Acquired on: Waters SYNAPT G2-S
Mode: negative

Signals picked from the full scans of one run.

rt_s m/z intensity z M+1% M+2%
95 208.989 7.0e2 - - -
95 128.071 7.0e2 - - -
95 188.986 6.0e2 - - -
95 249.098 3.7e2 - - -
96 252.055 3.8e3 - - -
96 116.071 1.3e3 - - -
96 243.051 9.7e2 - - -
96 368.100 6.3e2 - - -
96 192.024 6.0e2 - - -
96 117.055 3.7e2 - - -
96 278.033 2.7e2 - - -
97 160.061 3.7e3 - - -
97 244.082 3.5e3 - - -
97 184.061 2.2e3 - - -
97 160.039 2.1e3 - - -
97 275.023 1.7e3 - - -
97 178.052 1.2e3 - - -
97 418.130 1.1e3 - - -
97 260.078 6.2e2 - - -
97 185.045 5.7e2 - - -
97 192.023 5.1e2 - - -
97 285.110 4.5e2 - - -
97 548.113 3.7e2 - - -
97 230.066 3.0e2 - - -
98 211.072 3.2e3 - - -
98 267.073 3.0e3 - - -
98 234.991 1.8e3 - - -
98 204.087 1.8e3 - - -
98 239.067 1.3e3 - - -
98 452.082 1.3e3 - - -
98 179.056 1.2e3 - - -
98 405.140 1.0e3 - - -
98 311.125 9.7e2 - - -
98 127.040 7.5e2 - - -
98 216.033 6.7e2 - - -
98 317.087 6.6e2 - - -
98 375.130 6.2e2 - - -
98 306.119 5.4e2 - - -
98 191.091 4.1e2 - - -
99 139.040 3.3e3 - - -
99 291.018 3.1e3 - - -
99 143.034 2.7e3 - - -
99 121.031 2.3e3 - - -
99 339.070 2.3e3 - - -
99 245.061 2.2e3 - - -
99 435.078 2.0e3 - - -
99 319.064 1.5e3 - - -
99 232.083 1.3e3 - - -
99 200.056 1.3e3 - - -
99 183.077 1.2e3 - - -
99 653.158 9.5e2 - - -
99 279.017 9.3e2 - - -
99 382.119 7.6e2 - - -
99 156.066 6.4e2 - - -
99 512.068 6.3e2 - - -
99 262.986 5.8e2 - - -
99 306.048 4.8e2 - - -
99 379.035 3.4e2 - - -
101 273.061 3.3e3 - - -
101 347.097 2.7e3 - - -
101 213.039 1.9e3 - - -
101 353.107 1.2e3 - - -
101 274.091 5.4e2 - - -
101 201.040 5.1e2 - - -
101 333.080 4.9e2 - - -
101 381.049 3.4e2 - - -
101 247.082 3.4e2 - - -
102 641.077 2.7e3 - - -
102 296.100 2.3e3 - - -
102 148.040 9.8e2 - - -
102 299.041 6.8e2 - - -
102 115.003 6.6e2 - - -
103 191.056 4.3e3 - - -
103 409.044 3.7e3 - - -
103 419.119 2.9e3 - - -
103 293.087 2.9e3 - - -
103 248.971 2.8e3 - - -
103 491.104 2.5e3 - - -
103 115.040 2.5e3 - - -
103 243.135 2.2e3 - - -
103 283.044 1.8e3 - - -
103 129.055 1.8e3 - - -
103 243.992 1.8e3 - - -
103 288.018 1.6e3 - - -
103 206.977 1.1e3 - - -
103 260.024 1.1e3 - - -
103 211.061 9.1e2 - - -
103 101.060 7.2e2 - - -
103 242.066 6.4e2 - - -
103 166.051 5.8e2 - - -
104 173.045 4.0e3 - - -
104 471.162 3.8e3 - - -
104 303.119 3.5e3 - - -
104 173.009 2.7e3 - - -
104 339.075 2.0e3 - - -
104 227.067 1.6e3 - - -
104 256.083 1.6e3 - - -
104 187.061 1.3e3 - - -
104 503.141 1.2e3 - - -
104 246.008 1.2e3 - - -
104 246.098 1.2e3 - - -
104 351.129 1.2e3 - - -
104 384.092 1.1e3 - - -
104 271.046 8.8e2 - - -
104 267.098 8.7e2 - - -
104 398.110 8.6e2 - - -
104 287.036 7.9e2 - - -
104 307.103 7.3e2 - - -
104 312.073 3.8e2 - - -
105 294.065 4.4e3 - - -
105 386.121 4.3e3 - - -
105 230.997 4.0e3 - - -
105 183.066 4.0e3 - - -
105 265.083 4.0e3 - - -
105 306.065 3.7e3 - - -
105 277.084 3.6e3 - - -
105 347.146 2.7e3 - - -
105 159.031 2.2e3 - - -
105 331.103 1.9e3 - - -
105 123.045 1.8e3 - - -
105 103.003 1.8e3 - - -
105 218.013 1.8e3 - - -
105 157.014 1.7e3 - - -
105 377.108 1.5e3 - - -
105 292.050 1.4e3 - - -
105 271.990 1.3e3 - - -
105 117.019 1.2e3 - - -
105 145.014 9.9e2 - - -
105 445.099 8.8e2 - - -
105 169.050 8.1e2 - - -
105 155.035 6.4e2 - - -
105 293.033 6.1e2 - - -
105 372.092 4.2e2 - - -
106 305.045 4.2e3 - - -
106 187.108 4.0e3 - - -
106 276.055 3.4e3 - - -
106 341.088 2.6e3 - - -
106 563.162 2.5e3 - - -
106 345.083 2.4e3 - - -
106 323.135 2.2e3 - - -
106 320.081 2.0e3 - - -
106 425.077 2.0e3 - - -
106 373.115 1.7e3 - - -
106 261.055 1.6e3 - - -
106 262.039 1.2e3 - - -
106 393.051 8.5e2 - - -
106 349.113 8.2e2 - - -
106 180.067 7.8e2 - - -
106 315.157 4.7e2 - - -
107 290.034 2.8e3 - - -
107 343.104 2.8e3 - - -
107 232.028 2.6e3 - - -
107 319.059 2.6e3 - - -
107 143.035 2.3e3 - - -
107 383.103 1.8e3 - - -
107 275.071 1.5e3 - - -
107 292.103 1.4e3 - - -
107 150.055 9.7e2 - - -
107 195.031 9.5e2 - - -
107 360.040 7.9e2 - - -
107 383.119 7.3e2 - - -
107 164.037 7.0e2 - - -
107 313.141 4.1e2 - - -
108 329.087 3.3e3 - - -
108 172.061 3.2e3 - - -
108 414.106 3.1e3 - - -
108 330.083 2.7e3 - - -
108 244.029 2.6e3 - - -
108 253.119 2.2e3 - - -
108 403.125 2.1e3 - - -
108 487.153 2.1e3 - - -
108 359.098 2.0e3 - - -
108 178.984 2.0e3 - - -
108 175.061 1.7e3 - - -
108 371.060 1.6e3 - - -
108 310.097 1.4e3 - - -
108 257.065 1.4e3 - - -
108 196.061 1.2e3 - - -
108 429.104 1.2e3 - - -
108 314.136 1.1e3 - - -
108 147.012 8.4e2 - - -
108 111.045 7.8e2 - - -
108 236.094 7.6e2 - - -
108 127.040 7.1e2 - - -
108 225.041 5.6e2 - - -
108 423.060 3.9e2 - - -
109 325.097 4.2e3 - - -
109 162.023 3.9e3 - - -
109 379.068 3.5e3 - - -
109 109.029 3.4e3 - - -
109 165.055 2.4e3 - - -
109 509.061 2.3e3 - - -
109 124.040 2.3e3 - - -
109 301.140 1.8e3 - - -
109 236.060 1.8e3 - - -
109 388.125 1.6e3 - - -
109 159.032 1.6e3 - - -
109 333.029 1.5e3 - - -
109 169.014 1.0e3 - - -
109 230.103 8.4e2 - - -
110 197.045 4.1e3 - - -
110 131.035 3.8e3 - - -
110 373.077 3.3e3 - - -
110 327.073 3.2e3 - - -
110 200.002 2.8e3 - - -
110 399.094 2.5e3 - - -
110 447.114 2.4e3 - - -
110 193.035 2.4e3 - - -
110 371.098 2.4e3 - - -
110 275.113 2.3e3 - - -
110 241.035 2.1e3 - - -
110 226.072 1.9e3 - - -
110 322.097 1.9e3 - - -
110 277.119 1.8e3 - - -
110 248.023 1.7e3 - - -
110 281.114 1.7e3 - - -
110 240.051 1.6e3 - - -
110 244.082 1.6e3 - - -
110 282.065 1.6e3 - - -
110 342.083 1.5e3 - - -
110 352.067 1.2e3 - - -
110 291.107 1.1e3 - - -
110 154.051 8.9e2 - - -
110 419.028 8.4e2 - - -
110 393.141 5.9e2 - - -
112 194.045 3.4e3 - - -
112 291.017 2.8e3 - - -
112 206.048 1.7e3 - - -
112 264.091 1.7e3 - - -
112 417.103 1.7e3 - - -
112 366.084 1.3e3 - - -
112 231.086 1.2e3 - - -
112 258.007 7.5e2 - - -
113 395.028 4.3e3 - - -
113 332.045 3.0e3 - - -
113 176.034 1.5e3 - - -
113 292.086 1.4e3 - - -
113 200.092 9.4e2 - - -
114 407.065 2.1e3 - - -
114 278.070 2.0e3 - - -
114 184.061 1.9e3 - - -
114 493.011 1.6e3 - - -
114 367.067 1.2e3 - - -
114 283.986 1.1e3 - - -
114 514.994 9.4e2 - - -
114 116.049 6.3e2 - - -
114 435.023 5.7e2 - - -
114 599.069 5.7e2 - - -
115 216.087 1.4e3 - - -
115 149.024 7.6e2 - - -
115 165.019 6.5e2 - - -
115 183.114 5.4e2 - - -
115 317.033 3.9e2 - - -
115 711.138 3.8e2 - - -
116 415.088 3.9e3 1 22 -
116 274.039 3.4e3 - - -
116 275.022 3.1e3 - - -
116 270.007 2.8e3 - - -
116 217.108 2.6e3 - - -
116 202.018 1.9e3 - - -
116 280.085 1.8e3 - - -
116 639.120 1.6e3 - - -
116 124.007 1.5e3 - - -
116 222.077 1.5e3 - - -
116 204.069 1.3e3 - - -
116 347.134 1.3e3 - - -
116 368.096 1.3e3 - - -
116 316.151 7.7e2 - - -
117 206.045 4.1e3 - - -
117 227.103 3.8e3 - - -
117 203.997 3.7e3 - - -
117 152.035 3.4e3 - - -
117 380.095 1.8e3 - - -
117 281.081 1.8e3 - - -
117 209.030 1.8e3 - - -
117 139.040 1.7e3 - - -
117 147.030 1.1e3 - - -
117 245.114 1.0e3 - - -
117 289.002 1.0e3 - - -
117 421.045 9.0e2 - - -
117 363.130 8.3e2 - - -
117 337.057 8.3e2 - - -
117 210.077 7.8e2 - - -
117 272.992 6.0e2 - - -
118 304.050 3.6e3 - - -
118 135.045 3.4e3 - - -
118 609.145 2.9e3 - - -
118 264.090 1.9e3 - - -
118 249.007 1.7e3 - - -
118 309.010 1.4e3 - - -
118 198.077 9.9e2 - - -
118 298.140 6.8e2 - - -
118 189.332 6.7e2 - - -
118 419.156 3.9e2 - - -
119 399.094 4.3e3 - - -
119 400.962 4.0e3 - - -
119 593.152 3.8e3 - - -
119 228.033 2.9e3 - - -
119 388.143 2.7e3 1 36 -
119 268.943 1.8e3 - - -
119 333.120 1.3e3 - - -
119 319.100 8.5e2 - - -
119 545.060 8.3e2 - - -
120 223.061 4.3e3 - - -
120 306.101 3.0e3 - - -
120 175.097 2.7e3 - - -
120 335.135 2.4e3 1 13 -
120 244.975 1.6e3 - - -
120 259.073 1.6e3 - - -
121 215.997 2.9e3 - - -
121 227.997 2.4e3 - - -
121 261.088 2.3e3 - - -
121 403.197 2.3e3 - - -
121 343.103 1.8e3 - - -
121 429.104 1.2e3 - - -
121 353.087 8.5e2 - - -
123 279.103 3.8e3 - - -
123 415.162 3.7e3 1 34 -
123 252.088 2.9e3 - - -
123 178.984 2.4e3 - - -
123 431.157 1.9e3 - - -
123 300.018 1.8e3 - - -
123 607.130 1.7e3 - - -
123 377.146 1.4e3 - - -
123 234.974 1.0e3 - - -
123 325.098 9.5e2 - - -
123 219.124 9.0e2 - - -
123 450.142 8.2e2 - - -
123 213.077 7.5e2 - - -
123 348.113 7.3e2 - - -
123 379.161 6.8e2 - - -
123 385.077 6.4e2 - - -
123 352.107 6.1e2 - - -
123 121.029 5.7e2 - - -
123 418.180 5.6e2 - - -
123 288.091 5.3e2 - - -
123 304.086 4.8e2 - - -
123 405.177 4.4e2 - - -
124 358.055 3.4e3 - - -
124 307.085 2.8e3 - - -
124 379.033 2.1e3 - - -
124 128.035 2.0e3 - - -
124 228.088 1.8e3 - - -
124 103.003 1.7e3 - - -
124 199.007 1.7e3 - - -
124 269.045 1.6e3 - - -
124 350.001 1.6e3 - - -
124 159.031 1.3e3 - - -
124 277.038 1.1e3 - - -
124 157.015 9.7e2 - - -
124 338.128 9.5e2 - - -
124 147.030 9.2e2 - - -
124 136.040 8.0e2 - - -
124 161.024 7.5e2 - - -
124 321.120 6.7e2 - - -
124 289.038 5.8e2 - - -
124 115.003 5.0e2 - - -
125 292.086 4.4e3 - - -
125 149.060 4.2e3 - - -
125 216.088 3.8e3 - - -
125 165.055 3.6e3 - - -
125 387.130 2.9e3 - - -
125 253.072 1.9e3 - - -
125 289.002 1.7e3 - - -
125 259.028 1.5e3 - - -
125 290.070 1.3e3 - - -
125 211.061 1.1e3 - - -
125 276.091 9.8e2 - - -
125 523.146 9.0e2 - - -
125 290.033 8.7e2 - - -
125 289.055 8.3e2 - - -
125 283.130 6.9e2 - - -
125 271.060 4.6e2 - - -
125 296.060 4.6e2 - - -
126 229.018 3.2e3 - - -
126 133.029 2.3e3 - - -
126 256.976 2.3e3 - - -
126 195.066 2.2e3 - - -
126 261.044 8.2e2 - - -
126 209.045 8.1e2 - - -
126 392.138 5.2e2 - - -
127 270.992 3.9e3 - - -
127 131.071 3.3e3 - - -
127 383.099 2.3e3 - - -
127 191.035 1.6e3 - - -
127 327.073 1.5e3 - - -
127 429.140 1.4e3 - - -
127 258.135 1.4e3 - - -
127 413.145 1.2e3 - - -
127 317.034 1.2e3 - - -
127 339.154 9.7e2 - - -
127 240.088 3.4e2 - - -
128 419.192 1.8e3 - - -
128 189.113 1.7e3 - - -
128 108.021 1.1e3 - - -
128 561.164 1.1e3 - - -
128 200.092 9.0e2 - - -
128 169.014 6.8e2 - - -
128 631.181 6.0e2 - - -
128 343.099 5.7e2 - - -
